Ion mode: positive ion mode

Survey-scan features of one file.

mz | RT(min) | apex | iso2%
558.098 | 16.85 | 6.5e1 | -
580.584 | 16.95 | 7.2e1 | -
952.603 | 16.97 | 6.7e1 | -
339.336 | 17.01 | 1.9e3 | -
675.679 | 17.01 | 1.4e3 | 13
338.871 | 17.01 | 8.6e2 | -
321.317 | 17.01 | 4.2e2 | -
955.623 | 17.01 | 2.2e2 | -
406.333 | 17.01 | 2.0e2 | -
228.201 | 17.01 | 2.0e2 | -
266.178 | 17.01 | 1.5e2 | -
959.575 | 17.02 | 1.0e3 | 19
338.782 | 17.02 | 8.1e2 | -
250.183 | 17.02 | 2.4e2 | -
338.625 | 17.02 | 1.8e2 | -
228.198 | 17.02 | 1.6e2 | -
975.555 | 17.02 | 9.0e1 | -
954.622 | 17.03 | 3.6e2 | -
312.330 | 17.03 | 2.2e2 | -
893.500 | 17.06 | 1.2e2 | -
933.530 | 17.07 | 1.9e2 | 19
853.469 | 17.07 | 8.0e1 | -
853.456 | 17.07 | 8.7e1 | -
789.522 | 17.09 | 1.0e2 | -
566.567 | 17.11 | 6.7e1 | -
606.594 | 17.12 | 7.6e1 | -
632.616 | 17.12 | 6.8e1 | -
594.600 | 17.12 | 7.3e1 | -
580.578 | 17.12 | 6.7e1 | -
618.597 | 17.12 | 6.6e1 | -
608.609 | 17.13 | 7.1e1 | -
648.651 | 17.14 | 6.6e1 | -
801.553 | 17.15 | 1.9e2 | -
710.516 | 17.17 | 7.4e1 | -
796.588 | 17.17 | 6.9e1 | -
750.528 | 17.17 | 6.0e2 | 19
747.535 | 17.17 | 1.1e2 | -
763.523 | 17.18 | 5.0e2 | -
694.499 | 17.18 | 4.1e2 | 17
663.459 | 17.18 | 4.0e2 | -
